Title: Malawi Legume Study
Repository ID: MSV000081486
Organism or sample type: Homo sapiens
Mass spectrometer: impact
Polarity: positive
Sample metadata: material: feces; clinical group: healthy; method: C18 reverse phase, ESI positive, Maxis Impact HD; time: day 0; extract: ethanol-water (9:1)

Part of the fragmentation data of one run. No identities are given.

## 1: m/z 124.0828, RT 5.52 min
79.026 [1000], 84.043 [563], 84.058 [594], 84.962 [1000]

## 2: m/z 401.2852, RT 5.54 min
142.081 [55], 152.070 [63], 197.013 [55], 223.019 [63], 227.983 [58], 271.106 [55], 282.981 [78], 285.059 [60], 310.189 [63], 317.080 [60], 319.056 [60], 357.012 [73], 366.943 [80], 367.002 [95], 381.438 [68], 384.322 [100], 399.309 [183], 401.285 [1000]

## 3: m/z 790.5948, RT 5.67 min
103.888 [160], 117.090 [248], 168.040 [392], 175.132 [200], 184.071 [232], 220.941 [328], 287.237 [304], 431.449 [240], 485.083 [176], 491.217 [272], 553.833 [208], 568.134 [184], 603.706 [216], 730.442 [248], 730.794 [232], 773.557 [232], 787.564 [248], 790.586 [1000]

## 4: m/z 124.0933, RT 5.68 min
83.063 [842], 84.047 [1000]

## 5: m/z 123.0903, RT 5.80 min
90.939 [516], 99.950 [548], 123.092 [1000]

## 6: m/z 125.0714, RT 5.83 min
83.058 [92], 84.961 [528], 102.965 [92], 114.120 [197], 120.981 [87], 125.073 [1000]

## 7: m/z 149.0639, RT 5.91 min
77.038 [224], 105.034 [1000], 106.033 [119], 123.963 [151]

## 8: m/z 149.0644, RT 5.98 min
105.033 [1000], 106.039 [252], 132.079 [115]

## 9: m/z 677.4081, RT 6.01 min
134.059 [69], 140.067 [62], 169.025 [60], 245.047 [60], 263.011 [64], 280.211 [78], 337.101 [312], 338.076 [57], 338.096 [62], 365.138 [612], 366.141 [252], 367.145 [96], 537.476 [119], 538.513 [60], 579.183 [69], 631.413 [83], 637.021 [78], 677.406 [1000]

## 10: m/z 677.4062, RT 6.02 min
90.979 [49], 136.081 [86], 213.030 [55], 294.187 [59], 337.101 [639], 343.940 [55], 365.095 [82], 365.138 [1000], 366.138 [141], 366.166 [118], 397.871 [61], 520.531 [57], 538.523 [267], 631.401 [61], 632.403 [100], 643.977 [51], 674.503 [57], 677.407 [902]

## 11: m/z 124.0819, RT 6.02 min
83.059 [1000], 113.961 [852]

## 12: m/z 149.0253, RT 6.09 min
77.040 [143], 105.032 [1000], 121.028 [176], 149.025 [235]

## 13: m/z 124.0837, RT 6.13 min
83.061 [1000], 84.956 [1000], 95.060 [790]

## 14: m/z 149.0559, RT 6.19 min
78.994 [448], 95.034 [343], 104.004 [239], 105.034 [1000]

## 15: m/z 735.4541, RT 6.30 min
88.047 [76], 89.059 [98], 179.116 [92], 184.074 [245], 198.976 [98], 204.137 [86], 299.008 [80], 331.317 [86], 339.221 [80], 345.238 [214], 352.908 [83], 639.490 [110], 689.387 [125], 689.434 [205], 731.510 [113], 732.488 [116], 732.563 [95], 735.450 [1000]

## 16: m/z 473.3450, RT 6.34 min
111.055 [56], 141.070 [88], 179.052 [58], 185.015 [53], 233.173 [53], 239.059 [56], 275.925 [70], 283.187 [65], 337.099 [79], 339.204 [72], 345.233 [102], 363.160 [53], 363.185 [56], 394.316 [65], 433.233 [107], 470.394 [97], 471.321 [135], 473.344 [1000]

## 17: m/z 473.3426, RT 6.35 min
81.072 [52], 133.976 [70], 191.154 [43], 234.007 [68], 251.039 [50], 262.107 [59], 277.115 [45], 285.176 [61], 285.249 [65], 311.111 [50], 313.099 [45], 337.112 [61], 345.248 [86], 402.135 [56], 413.193 [45], 433.282 [74], 454.311 [65], 473.346 [1000]

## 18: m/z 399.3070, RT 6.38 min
85.029 [160], 121.101 [52], 166.090 [55], 176.977 [60], 208.109 [79], 233.236 [58], 245.145 [108], 264.963 [63], 309.225 [66], 310.314 [89], 338.110 [97], 340.223 [60], 344.891 [58], 358.245 [66], 362.200 [58], 369.247 [63], 397.318 [110], 399.308 [1000]

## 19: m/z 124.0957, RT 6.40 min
83.063 [612], 84.045 [490], 97.065 [367], 99.948 [449], 107.061 [1000]

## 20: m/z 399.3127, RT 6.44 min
80.951 [61], 85.026 [92], 163.053 [116], 195.102 [72], 197.011 [96], 197.132 [89], 214.060 [61], 233.192 [61], 270.020 [75], 277.946 [65], 279.184 [89], 331.951 [75], 337.098 [324], 338.101 [75], 350.869 [68], 385.318 [99], 387.009 [85], 399.310 [1000]

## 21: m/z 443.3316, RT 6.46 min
89.062 [43], 163.074 [58], 212.022 [72], 218.948 [41], 239.085 [56], 267.291 [39], 268.988 [48], 273.913 [72], 306.824 [41], 320.915 [82], 350.185 [46], 353.191 [48], 356.167 [41], 366.178 [46], 369.336 [65], 424.976 [53], 441.674 [46], 443.334 [1000]

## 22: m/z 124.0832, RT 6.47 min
83.062 [30], 102.964 [18], 107.054 [20], 124.087 [1000]

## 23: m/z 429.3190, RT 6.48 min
99.983 [53], 163.972 [68], 197.046 [53], 200.004 [50], 201.029 [65], 209.227 [63], 224.102 [68], 232.064 [55], 255.098 [53], 297.163 [65], 321.048 [95], 343.221 [103], 361.938 [103], 373.232 [50], 426.356 [50], 427.283 [80], 427.362 [73], 429.320 [1000]

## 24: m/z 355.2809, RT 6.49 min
90.958 [46], 107.965 [52], 139.037 [50], 149.097 [54], 174.875 [34], 187.028 [34], 219.094 [46], 219.950 [58], 225.011 [46], 229.005 [58], 233.077 [62], 276.200 [50], 299.193 [60], 311.215 [70], 335.103 [56], 338.270 [48], 353.113 [60], 355.282 [1000]

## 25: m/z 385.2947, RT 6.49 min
97.070 [70], 98.885 [40], 99.988 [52], 100.113 [65], 121.102 [85], 187.110 [70], 223.202 [60], 237.107 [52], 257.022 [62], 290.991 [82], 300.169 [62], 301.034 [62], 313.206 [97], 328.130 [55], 334.088 [97], 346.079 [47], 356.337 [55], 385.295 [1000]

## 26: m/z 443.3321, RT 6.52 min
81.070 [39], 179.080 [46], 182.086 [52], 214.999 [29], 235.098 [37], 285.185 [42], 315.077 [30], 325.017 [29], 339.282 [46], 373.309 [52], 385.190 [42], 398.924 [34], 401.211 [32], 416.160 [27], 423.285 [37], 441.229 [142], 441.383 [44], 443.336 [1000]

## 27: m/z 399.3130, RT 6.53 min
80.950 [30], 85.028 [76], 168.940 [30], 220.930 [32], 237.142 [29], 251.089 [30], 262.087 [62], 271.096 [30], 296.910 [26], 337.099 [39], 343.260 [29], 356.995 [50], 368.994 [34], 378.468 [39], 381.995 [32], 386.953 [32], 397.295 [26], 399.310 [1000]

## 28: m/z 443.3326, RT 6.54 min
89.052 [38], 114.063 [59], 117.053 [28], 121.066 [51], 123.043 [36], 139.108 [31], 161.002 [28], 204.040 [46], 250.882 [56], 269.099 [31], 272.904 [38], 348.837 [49], 358.863 [43], 379.176 [44], 405.488 [30], 441.171 [41], 441.366 [31], 443.336 [1000]

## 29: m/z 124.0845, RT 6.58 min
83.060 [36], 84.041 [26], 84.958 [18], 105.941 [25], 124.087 [1000]

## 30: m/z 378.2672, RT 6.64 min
85.101 [228], 133.091 [217], 184.074 [261], 194.942 [348], 195.068 [294], 195.124 [641], 233.967 [250], 243.144 [380], 277.126 [250], 278.021 [435], 310.914 [217], 337.022 [217], 359.141 [315], 369.838 [369], 376.369 [196], 378.265 [1000]

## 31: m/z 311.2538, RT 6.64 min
148.065 [105], 151.118 [56], 168.040 [65], 192.941 [74], 197.073 [65], 197.121 [68], 251.183 [50], 252.935 [81], 259.048 [87], 272.154 [62], 286.097 [68], 296.036 [65], 297.136 [56], 309.215 [170], 311.258 [1000]

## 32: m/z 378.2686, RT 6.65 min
95.087 [191], 99.116 [182], 133.089 [164], 157.205 [173], 195.116 [291], 204.916 [164], 239.097 [273], 240.970 [145], 245.075 [227], 267.050 [173], 298.147 [209], 307.179 [236], 311.260 [145], 319.051 [291], 375.223 [173], 378.267 [1000]

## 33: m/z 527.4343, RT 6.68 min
81.067 [103], 89.063 [321], 104.068 [126], 104.089 [116], 104.110 [106], 109.071 [99], 133.085 [242], 169.815 [96], 177.115 [295], 198.975 [96], 239.149 [129], 327.205 [1000], 338.122 [126], 352.268 [106], 484.514 [99], 509.404 [109], 525.357 [281], 525.866 [123]

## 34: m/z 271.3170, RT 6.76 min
85.100 [118], 98.989 [145], 126.026 [132], 133.976 [224], 137.133 [158], 141.000 [165], 150.058 [138], 169.035 [171], 225.095 [145], 231.142 [158], 255.145 [158], 256.278 [165], 271.318 [1000]

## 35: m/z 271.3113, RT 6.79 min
85.099 [555], 86.101 [489], 109.060 [489], 127.153 [466], 135.005 [667], 167.148 [889], 211.203 [667], 214.085 [578], 218.869 [511], 224.093 [800], 229.221 [777], 230.139 [533], 230.174 [822], 234.100 [533], 235.217 [711], 242.908 [466], 248.235 [1000], 268.037 [644]

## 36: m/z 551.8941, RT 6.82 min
87.044 [717], 94.031 [566], 117.091 [924], 172.075 [566], 175.135 [679], 215.142 [547], 257.111 [472], 295.164 [604], 298.344 [415], 337.114 [1000], 365.209 [528], 378.274 [623], 387.226 [490], 427.112 [396], 481.288 [472], 504.115 [490], 518.339 [434], 536.251 [698]

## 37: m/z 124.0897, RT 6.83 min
108.047 [12], 112.037 [18], 124.088 [1000]

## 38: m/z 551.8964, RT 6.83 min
117.092 [660], 136.075 [358], 175.132 [490], 184.073 [547], 186.126 [1000], 193.146 [717], 215.141 [906], 244.133 [509], 250.947 [434], 262.062 [453], 270.982 [415], 276.763 [547], 321.909 [340], 337.100 [528], 389.199 [340], 443.271 [472], 529.177 [528], 550.304 [566]

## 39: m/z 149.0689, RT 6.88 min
80.053 [550], 105.020 [367], 105.033 [1000], 133.061 [417], 146.979 [367]

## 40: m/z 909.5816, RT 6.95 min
75.048 [53], 87.047 [108], 227.000 [57], 245.993 [65], 258.106 [53], 266.999 [59], 279.056 [55], 347.869 [61], 367.254 [57], 407.229 [57], 463.251 [82], 648.660 [61], 682.656 [65], 747.233 [63], 863.564 [112], 905.617 [114], 906.684 [65], 909.575 [1000]

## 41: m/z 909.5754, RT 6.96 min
163.065 [99], 188.006 [122], 198.123 [83], 283.020 [113], 329.082 [96], 575.737 [83], 654.747 [73], 705.433 [79], 818.587 [76], 861.893 [83], 863.540 [103], 863.591 [99], 864.591 [149], 864.853 [79], 905.583 [96], 906.589 [103], 906.644 [113], 909.570 [1000]

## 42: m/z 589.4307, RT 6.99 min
102.075 [98], 107.962 [95], 178.074 [71], 197.073 [83], 238.951 [74], 241.036 [89], 262.105 [80], 303.132 [65], 309.994 [68], 337.103 [116], 360.116 [80], 365.194 [86], 486.099 [68], 546.395 [110], 554.310 [92], 586.482 [83], 587.374 [128], 589.433 [1000]

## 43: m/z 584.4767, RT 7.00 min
89.058 [277], 103.077 [158], 117.091 [288], 133.083 [364], 141.172 [174], 156.010 [131], 245.134 [152], 271.070 [163], 273.185 [163], 313.000 [158], 316.953 [136], 359.132 [207], 371.230 [462], 567.475 [245], 581.405 [131], 582.520 [174], 582.559 [136], 584.483 [1000]

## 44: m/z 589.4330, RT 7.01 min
90.067 [59], 97.065 [72], 125.000 [70], 184.074 [72], 195.965 [67], 224.135 [70], 269.205 [70], 279.105 [88], 343.167 [101], 371.226 [59], 479.042 [90], 486.125 [67], 514.278 [75], 527.386 [57], 585.429 [59], 586.482 [57], 586.512 [78], 589.433 [1000]

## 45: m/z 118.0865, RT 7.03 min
92.041 [59], 118.086 [1000]

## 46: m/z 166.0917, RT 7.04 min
82.026 [72], 84.045 [102], 85.042 [62], 87.025 [88], 124.086 [1000], 125.072 [81], 125.992 [86], 126.065 [72], 129.010 [86], 143.993 [79], 148.084 [104], 149.093 [51]

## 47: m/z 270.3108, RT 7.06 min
82.945 [347], 85.040 [816], 85.103 [694], 121.066 [347], 151.153 [449], 166.982 [1000], 167.061 [510], 184.996 [510], 204.978 [510], 209.104 [857], 228.238 [632], 231.132 [368], 233.015 [347], 248.847 [408], 253.109 [449], 265.261 [428], 268.722 [388]

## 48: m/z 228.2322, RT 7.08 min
90.979 [170], 95.051 [45], 117.064 [60], 124.088 [50], 131.007 [73], 148.087 [53], 151.124 [58], 172.089 [55], 181.130 [55], 228.234 [1000]

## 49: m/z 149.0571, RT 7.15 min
80.948 [69], 84.045 [41], 91.056 [86], 105.032 [376], 131.110 [58], 149.060 [1000]

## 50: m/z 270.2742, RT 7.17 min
99.117 [682], 123.119 [727], 124.080 [682], 133.053 [705], 144.105 [523], 149.077 [659], 166.981 [364], 182.062 [409], 228.242 [546], 230.149 [1000]

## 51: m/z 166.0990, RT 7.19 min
83.062 [97], 107.062 [71], 115.963 [45], 123.095 [80], 124.087 [1000], 125.041 [61], 125.072 [109], 126.078 [52], 148.074 [64], 166.100 [854]

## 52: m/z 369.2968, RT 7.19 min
82.949 [43], 85.031 [77], 125.986 [56], 152.082 [43], 179.103 [46], 194.116 [41], 231.060 [46], 305.217 [51], 309.171 [51], 313.183 [53], 331.185 [43], 348.218 [56], 367.033 [53], 367.183 [41], 367.214 [41], 367.414 [53], 369.299 [1000]

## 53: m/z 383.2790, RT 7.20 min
85.030 [48], 111.081 [61], 139.075 [61], 147.119 [73], 152.148 [56], 169.120 [81], 184.073 [51], 195.148 [73], 218.917 [53], 254.926 [63], 265.273 [53], 321.115 [58], 365.302 [76], 376.866 [56], 381.149 [61], 381.202 [78], 381.265 [46], 383.279 [1000]

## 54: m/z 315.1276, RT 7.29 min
105.032 [129], 149.061 [1000], 150.065 [192], 151.067 [59], 215.092 [53]

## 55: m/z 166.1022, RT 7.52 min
84.044 [43], 84.963 [62], 85.040 [41], 107.060 [52], 124.087 [1000], 125.073 [117], 125.091 [43], 148.084 [62], 149.088 [120], 150.067 [45], 150.093 [45]

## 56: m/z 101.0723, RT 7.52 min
79.019 [52], 83.049 [82], 83.086 [207], 89.003 [105], 101.072 [1000]

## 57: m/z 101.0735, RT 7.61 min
83.086 [105], 97.010 [55], 101.071 [1000]

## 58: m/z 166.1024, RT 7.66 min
102.969 [20], 123.078 [23], 123.962 [25], 124.086 [407], 125.071 [69], 125.095 [71], 126.980 [26], 131.064 [27], 148.088 [59], 150.064 [38], 164.083 [47], 166.099 [1000]

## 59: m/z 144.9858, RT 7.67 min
85.040 [55], 86.020 [75], 87.018 [72], 101.076 [102], 104.044 [107], 121.934 [60], 121.965 [1000], 123.963 [77], 131.960 [70], 144.984 [169]

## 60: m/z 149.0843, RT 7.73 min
80.946 [450], 117.060 [675], 123.081 [850], 132.083 [425], 149.082 [1000]
